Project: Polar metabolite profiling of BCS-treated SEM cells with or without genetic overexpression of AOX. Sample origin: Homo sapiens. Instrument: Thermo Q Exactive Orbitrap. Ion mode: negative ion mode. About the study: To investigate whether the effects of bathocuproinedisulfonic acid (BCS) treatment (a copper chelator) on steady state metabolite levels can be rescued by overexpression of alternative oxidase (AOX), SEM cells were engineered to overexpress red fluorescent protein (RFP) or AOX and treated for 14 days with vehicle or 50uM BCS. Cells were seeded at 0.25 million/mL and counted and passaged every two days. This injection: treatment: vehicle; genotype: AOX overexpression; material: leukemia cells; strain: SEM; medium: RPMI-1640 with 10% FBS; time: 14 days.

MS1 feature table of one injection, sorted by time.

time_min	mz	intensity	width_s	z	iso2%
1.91	223.134	1.8e5	7	-	-
1.91	248.080	1.5e5	5	-	-
1.91	386.075	1.5e5	5	-	-
1.91	790.554	1.5e5	7	-	-
1.91	241.055	1.1e5	5	-	-
1.93	458.970	3.8e5	9	-	-
1.93	528.273	2.8e5	7	-	-
1.93	299.259	8.9e4	4	-	-
1.94	456.972	8.5e5	10	-	-
1.94	269.139	5.4e5	8	1	-
1.94	239.060	5.1e5	13	-	-
1.94	205.160	4.7e5	12	-	-
1.94	332.974	2.9e5	9	-	-
1.94	503.972	2.8e5	9	-	-
1.94	395.164	2.3e5	3	-	-
1.94	469.365	1.9e5	5	-	-
1.94	277.181	1.9e5	12	-	-
1.94	241.181	1.6e5	7	-	-
1.94	845.581	1.6e5	9	-	-
1.94	163.062	1.3e5	87	-	-
1.94	299.202	1.0e5	3	-	-
1.94	239.140	7.9e4	23	-	-
1.94	255.197	7.8e4	3	-	-
1.96	551.957	3.8e5	9	-	-
1.96	249.150	3.2e5	8	-	-
1.96	394.025	1.4e5	3	-	-
1.96	307.155	1.4e5	6	-	-
1.96	236.105	8.1e4	22	-	-
1.96	763.566	1.2e6	15	1	-
1.96	185.155	7.3e5	10	-	-
1.96	349.978	6.6e5	9	-	-
1.96	639.901	3.4e5	9	1	-
1.96	216.124	2.9e5	10	-	-
1.96	354.102	2.4e5	7	-	-
1.96	181.992	1.9e5	10	-	-
1.96	575.995	1.7e5	11	-	-
1.96	402.021	1.5e5	6	-	-
1.96	834.589	1.4e5	13	-	-
1.96	699.500	1.2e5	6	-	-
1.96	255.160	1.2e5	6	-	-
1.96	646.616	1.2e5	8	-	-
1.96	251.984	1.1e5	4	-	-
1.96	356.118	1.0e5	6	-	-
1.96	334.971	1.0e5	7	-	-
1.96	295.154	8.9e4	4	-	-
1.96	896.607	8.8e4	19	-	-
1.96	181.054	7.6e4	7	-	-
1.96	345.098	5.5e4	6	-	-
1.98	616.474	1.8e5	14	-	-
1.98	459.972	1.0e5	7	-	-
1.98	251.165	9.5e4	12	-	-
1.99	860.617	4.8e5	13	1	-
1.99	258.008	4.1e5	6	-	-
1.99	211.134	2.3e5	10	-	-
1.99	213.150	2.2e5	13	-	-
1.99	499.100	1.8e5	9	1	-
1.99	227.165	1.7e5	8	-	-
1.99	236.484	1.5e5	7	-	-
1.99	169.123	1.1e5	25	-	-
1.99	243.196	1.0e5	6	-	-
1.99	220.147	9.8e4	6	-	-
1.99	823.591	8.9e4	24	-	-
1.99	243.160	8.4e4	7	-	-
1.99	287.223	7.1e4	12	-	-
1.99	269.175	6.7e4	3	-	-
1.99	378.023	6.5e4	3	-	-
1.99	112.988	6.5e4	22	-	-
1.99	749.540	6.1e4	13	-	-
1.99	257.140	5.6e4	4	-	-
1.99	237.483	5.5e4	5	-	-
1.99	235.134	5.5e4	6	-	-
1.99	314.197	5.4e4	4	-	-
1.99	490.875	5.1e4	6	-	-
1.99	239.165	5.0e4	9	-	-
2.01	226.181	7.0e5	10	1	-
2.01	253.145	2.7e5	7	-	-
2.01	765.574	1.6e5	13	-	-
2.01	209.155	1.6e5	7	-	-
2.01	270.171	1.4e5	6	-	-
2.01	92.022	1.4e5	87	-	-
2.01	515.991	1.1e5	7	-	-
2.01	129.031	1.1e5	62	-	-
2.01	227.038	1.0e5	8	-	-
2.01	240.034	9.9e4	6	-	-
2.01	464.315	9.7e4	7	-	-
2.01	804.580	9.3e4	18	-	-
2.01	735.532	9.0e4	6	-	-
2.01	116.080	8.1e4	15	-	-
2.01	285.134	8.0e4	3	-	-
2.01	873.611	7.8e4	19	-	-
2.01	478.294	7.4e4	9	-	-
2.01	273.478	5.9e4	4	-	-
2.01	240.007	5.3e4	4	-	-
2.01	642.491	5.1e4	3	-	-
2.03	332.984	2.9e5	9	1	26
2.03	480.309	2.6e5	9	1	-
2.03	376.973	2.0e5	9	-	-
2.04	262.064	2.3e5	7	1	32
2.04	113.061	9.1e4	81	-	-
2.04	500.278	8.4e4	9	-	-
2.04	215.129	8.3e4	15	-	-
2.04	307.213	8.2e4	12	-	-
2.04	477.080	7.8e4	8	-	-
2.04	435.252	6.9e4	9	-	-
2.04	501.282	5.9e4	4	-	-
2.04	288.994	5.8e4	7	-	-
2.04	386.934	5.6e4	6	-	-
2.04	483.170	5.6e4	6	-	-
2.04	276.137	5.0e4	9	-	-
2.06	498.289	6.9e5	9	1	-
2.06	354.962	6.0e5	9	1	39
2.06	437.267	9.8e4	9	1	-
2.06	270.207	8.7e5	7	1	-
2.06	591.944	2.5e5	9	1	13
2.06	155.108	1.5e5	21	-	-
2.06	153.092	1.3e5	24	-	-
2.06	163.113	1.2e5	22	-	-
2.06	485.085	9.4e4	10	-	-
2.06	273.134	7.5e4	9	-	-
2.06	255.124	7.3e4	7	-	-
2.06	183.139	6.9e4	9	-	-
2.06	182.010	6.6e4	27	-	-
2.06	568.364	5.9e4	7	-	-
2.06	345.001	5.4e4	6	-	-
2.06	179.995	5.1e4	7	-	-
2.08	584.358	5.5e5	9	1	8
2.08	482.254	3.6e5	15	2	-
2.08	582.342	1.8e5	9	1	-
2.08	240.160	1.1e5	7	-	-
2.08	301.011	1.0e5	7	-	-
2.08	303.948	9.2e4	8	-	-
2.08	256.155	6.5e4	9	-	-
2.09	212.012	8.5e5	9	1	35
2.09	177.092	3.0e5	10	-	-
2.09	221.082	2.7e5	8	-	-
2.09	166.040	2.6e5	9	-	-
2.09	149.010	2.6e5	9	-	-
2.09	199.134	2.0e5	13	-	-
2.09	362.958	1.3e5	7	-	-
2.09	249.171	1.1e5	15	-	-
2.09	229.959	9.6e4	18	-	-
2.09	873.676	8.4e4	22	-	-
2.09	117.034	7.6e4	6	-	-
2.09	729.566	5.3e4	18	-	-
2.09	446.898	5.1e4	10	-	-
2.09	181.087	5.0e4	13	-	-
2.09	780.585	5.0e4	7	-	-
2.11	318.968	1.7e5	9	-	-
2.11	279.045	1.6e5	6	-	-
2.11	471.069	1.1e5	9	1	-
2.11	409.236	6.3e4	12	1	-
2.11	272.187	5.1e4	10	-	-
2.11	201.113	4.2e5	10	1	-
2.11	556.327	2.9e5	10	1	10
2.11	483.260	1.2e5	15	-	-
2.11	215.165	1.1e5	12	-	-
2.11	282.021	9.4e4	6	-	-
2.11	149.097	7.9e4	9	-	-
2.11	323.035	6.0e4	6	-	-
2.13	344.027	3.1e5	7	1	6
2.13	463.064	8.5e4	7	-	-
2.13	241.108	5.7e4	10	-	-
2.14	256.192	3.1e5	7	1	-
2.14	170.986	1.2e5	6	-	-
2.14	211.098	1.1e5	15	-	-
2.14	227.129	1.0e5	19	-	-
2.14	125.097	8.4e4	25	-	-
2.14	172.958	8.2e4	6	-	-
2.14	470.255	6.0e4	15	-	-
2.14	225.113	5.7e4	18	-	-
2.16	214.018	4.2e5	7	-	-
2.16	214.181	2.2e5	9	-	-
2.16	168.984	1.7e5	6	-	-
2.16	155.071	1.2e5	51	-	-
2.16	154.006	9.9e4	7	-	-
2.16	185.987	9.5e4	10	-	-
2.16	263.023	7.8e4	6	-	-
2.16	117.056	6.1e4	16	-	-
2.16	302.061	6.0e4	9	-	-
2.16	256.028	5.6e4	6	-	-
2.18	349.992	8.8e4	7	-	-
2.18	471.262	8.5e4	21	2	-
2.19	393.981	6.3e5	7	1	9
2.19	197.996	4.5e5	9	1	37
2.19	185.118	2.6e5	19	-	-
2.19	224.039	1.8e5	6	-	-
2.19	136.040	1.7e5	13	-	-
2.19	141.092	1.5e5	31	-	-
2.19	728.563	1.5e5	30	-	-
2.19	465.018	1.4e5	6	1	-
2.19	213.023	1.3e5	6	-	-
2.19	307.112	1.3e5	7	1	-
2.19	346.051	1.2e5	8	1	-
2.19	243.174	1.2e5	6	-	-
2.19	268.029	8.9e4	6	-	-
2.19	103.040	8.1e4	21	-	-
2.19	96.977	7.3e4	40	-	-
2.19	648.632	6.9e4	25	-	-
2.19	201.150	6.3e4	7	-	-
2.19	260.493	6.3e4	7	-	-
2.19	172.106	5.8e4	7	-	-
2.19	166.015	5.6e4	12	-	-
2.21	285.219	2.0e5	7	1	-
2.21	321.001	1.0e5	10	-	-
2.21	289.932	8.7e4	7	-	-
2.21	517.989	8.6e4	9	1	43
2.21	438.991	5.7e4	8	-	-
2.21	465.145	5.6e4	9	-	-
2.21	197.987	9.6e5	39	1	17
2.21	182.038	4.3e5	9	-	-
2.21	184.017	1.6e5	9	-	-
2.21	81.046	1.3e5	33	-	-
2.21	184.035	1.2e5	9	-	-
2.21	241.192	1.1e5	6	-	-
2.21	197.118	6.9e4	22	-	-
2.21	232.069	5.8e4	3	-	-
2.21	944.712	5.6e4	9	-	-
2.21	233.039	5.2e4	7	-	-
2.21	229.108	5.2e4	4	-	-
2.21	489.025	5.0e4	7	-	-
2.23	448.307	6.9e5	9	1	7
2.24	413.064	3.5e5	6	1	10
2.24	366.063	2.6e5	6	1	15
2.24	322.073	2.3e5	7	1	-
2.24	137.941	9.5e4	24	-	-
2.24	135.971	8.9e4	22	-	-
2.24	197.082	6.2e4	22	-	-
2.24	126.905	6.0e4	15	-	-
2.24	258.921	5.1e4	6	-	-
2.26	312.055	4.3e5	7	1	-
2.26	295.898	4.0e5	9	1	34
2.26	87.009	1.6e5	45	-	-
2.26	159.103	1.6e5	21	-	-
2.26	268.065	1.5e5	7	-	-
2.26	127.076	1.3e5	72	-	-
2.26	681.047	1.2e5	6	1	-
2.26	213.113	1.1e5	13	-	-
2.26	170.028	7.3e4	31	-	-
2.26	875.691	6.9e4	7	-	-
2.26	114.020	6.7e4	18	-	-
2.26	145.123	6.0e4	16	-	-
2.26	241.108	6.0e4	12	-	-
2.26	141.056	5.8e4	15	-	-
2.26	116.035	5.8e4	19	-	-
2.28	561.970	2.3e5	7	1	18
2.28	536.043	7.8e4	6	1	-
2.29	141.982	2.8e5	4	-	-
2.29	150.020	1.9e5	7	-	-
2.29	185.028	1.6e5	7	-	-
2.29	145.087	1.6e5	12	-	-
2.29	514.284	1.5e5	6	1	-
2.29	178.928	1.3e5	10	-	-
2.29	972.741	1.0e5	21	1	-
2.29	111.045	8.5e4	34	-	-
2.29	123.902	7.9e4	27	-	-
2.29	123.009	7.6e4	35	-	-
2.29	175.098	6.9e4	6	-	-
2.29	167.108	6.7e4	24	-	-
2.29	274.000	6.4e4	7	-	-
2.29	212.166	5.7e4	6	-	-
2.29	513.994	5.2e4	6	-	-
2.30	318.985	2.0e5	7	1	-
2.30	245.039	5.7e4	6	-	-
2.31	171.103	8.0e5	19	-	-
2.31	178.984	3.3e5	7	-	-
2.31	178.999	2.3e5	15	-	-
2.31	449.048	1.7e5	5	1	-
2.31	199.098	1.5e5	30	-	-
2.31	112.986	1.4e5	9	-	-
2.31	207.012	1.4e5	6	-	-
2.31	187.134	1.3e5	9	-	-
2.31	179.003	1.3e5	15	-	-
2.31	179.057	1.3e5	6	-	-
2.31	285.126	1.0e5	4	-	-
2.31	425.081	9.3e4	4	-	-
2.31	122.033	8.5e4	22	-	-
2.31	336.996	7.9e4	7	-	-
2.31	215.093	7.8e4	25	-	-
2.31	243.124	7.7e4	6	-	-
2.31	547.954	7.6e4	4	-	-
2.31	231.124	6.7e4	4	-	-
2.31	221.118	5.9e4	3	-	-
2.31	281.161	5.7e4	4	-	-
2.31	433.027	5.2e4	4	-	-
2.31	355.224	5.1e4	6	-	-
2.33	503.981	1.1e6	6	1	11
2.33	277.029	4.3e5	6	1	-
2.33	443.038	2.4e5	4	1	-
2.33	241.084	1.3e5	6	-	-
2.33	423.965	1.2e5	6	-	-
2.33	560.992	9.5e4	4	-	-
2.33	381.092	8.7e4	5	-	-
2.33	399.048	7.8e4	4	-	-
2.33	315.181	5.2e4	6	-	-
2.34	192.012	1.1e6	7	-	-
2.34	126.996	6.4e5	7	-	-
2.34	157.087	5.1e5	22	-	-
2.34	197.012	4.5e5	7	-	-
2.34	183.103	4.5e5	7	-	-
2.34	173.118	4.4e5	7	-	-
2.34	279.992	4.3e5	6	1	-
2.34	256.155	4.2e5	3	1	-
2.34	163.076	3.1e5	7	-	-
2.34	394.965	2.7e5	6	-	-
2.34	206.004	2.6e5	6	-	-
2.34	258.171	2.3e5	6	1	-
2.34	254.698	2.2e5	3	-	-
2.34	398.230	2.1e5	4	-	-
2.34	237.052	2.0e5	3	-	-
2.34	187.098	1.9e5	19	-	-
2.34	148.987	1.6e5	12	-	-
2.34	219.023	1.5e5	4	-	-
2.34	421.017	1.5e5	5	-	-
2.34	176.035	1.4e5	4	-	-
2.34	270.044	1.3e5	3	-	-
2.34	545.973	1.3e5	3	-	-
2.34	154.087	1.2e5	25	-	-
2.34	232.024	1.2e5	6	-	-
2.34	464.301	1.1e5	3	1	-
2.34	526.165	1.0e5	4	1	-
2.34	302.990	9.9e4	4	-	-
2.34	257.981	9.6e4	4	-	-
2.34	149.061	9.0e4	9	-	-
2.34	213.077	8.8e4	24	-	-
2.34	480.975	8.5e4	3	-	-
2.34	344.036	8.2e4	3	-	-
2.34	110.991	8.1e4	6	-	-
2.34	425.962	6.6e4	4	-	-
2.34	362.994	6.4e4	3	-	-
2.34	244.155	6.1e4	4	-	-
2.34	230.176	6.0e4	4	-	-
2.34	308.057	5.5e4	4	-	-
2.34	238.128	5.5e4	6	-	-
2.34	263.013	5.5e4	4	-	-
2.34	153.992	5.3e4	10	-	-
2.34	575.996	5.1e4	6	-	-
2.34	280.983	5.0e4	4	-	-
2.34	199.061	4.9e4	9	-	-
2.35	490.881	3.2e5	4	1	-
2.35	241.145	1.6e5	7	-	-
2.35	461.040	1.1e5	4	-	-
2.35	646.987	1.1e5	9	1	-
2.35	515.981	9.9e4	3	1	-
2.35	529.997	6.6e4	6	-	-
2.35	514.672	5.1e4	6	2	-
2.36	185.082	2.4e5	78	-	-
2.36	74.991	2.3e5	40	-	-
2.36	169.087	2.3e5	41	-	-
2.36	165.067	1.9e5	6	-	-
2.36	131.071	1.6e5	62	-	-
2.36	237.134	1.6e5	3	-	-
2.36	199.007	1.6e5	15	-	-
2.36	549.950	1.3e5	4	1	-
2.36	243.160	1.1e5	8	-	-
2.36	435.033	9.0e4	7	1	-
2.36	522.237	8.4e4	8	2	-
2.36	93.019	7.9e4	28	-	-
2.36	429.022	7.9e4	6	1	-
2.36	201.077	7.9e4	11	-	-
2.36	257.176	5.9e4	6	-	-
2.36	117.056	5.7e4	11	-	-
2.39	75.009	1.2e6	129	-	-
2.39	145.123	7.0e4	18	-	-
2.39	166.015	5.7e4	29	-	-
2.41	93.034	3.0e5	33	-	-
2.41	170.991	5.1e4	6	-	-
2.44	146.025	1.0e5	33	-	-
2.44	212.002	9.3e4	27	-	-
2.44	183.012	5.1e4	18	-	-
2.46	169.098	1.1e5	77	-	-
2.49	172.991	1.1e5	12	-	-
2.49	222.973	9.8e4	7	-	-
2.49	112.988	9.0e4	8	-	-
2.49	125.061	8.5e4	36	-	-
2.49	112.999	5.4e4	11	-	-
2.49	230.986	5.1e4	5	-	-
2.49	241.181	5.0e4	8	-	-
2.51	178.984	3.8e5	29	-	-
2.51	148.987	2.1e5	18	-	-
2.51	137.024	1.5e5	29	-	-
2.51	171.012	6.1e4	9	-	-
2.51	258.921	5.9e4	14	-	-
2.51	875.691	5.1e4	8	-	-
2.54	136.017	1.1e5	17	-	-
2.54	100.985	6.7e4	11	-	-
2.54	166.044	5.0e4	17	-	-
2.56	151.981	1.4e5	23	-	-
2.56	178.926	1.2e5	8	-	-
2.56	222.992	9.3e4	6	-	-
2.56	182.988	8.9e4	23	-	-
2.56	153.092	6.9e4	27	-	-
2.56	398.970	6.3e4	21	-	-
2.58	396.947	8.9e4	6	-	-
2.59	187.061	1.1e5	35	-	-
2.59	93.019	9.7e4	15	-	-
2.61	381.981	2.3e5	15	-	-
2.61	169.123	5.9e4	11	-	-
2.61	123.045	5.8e4	21	-	-
2.61	198.954	5.3e4	12	-	-
2.64	178.929	1.8e5	6	-	-
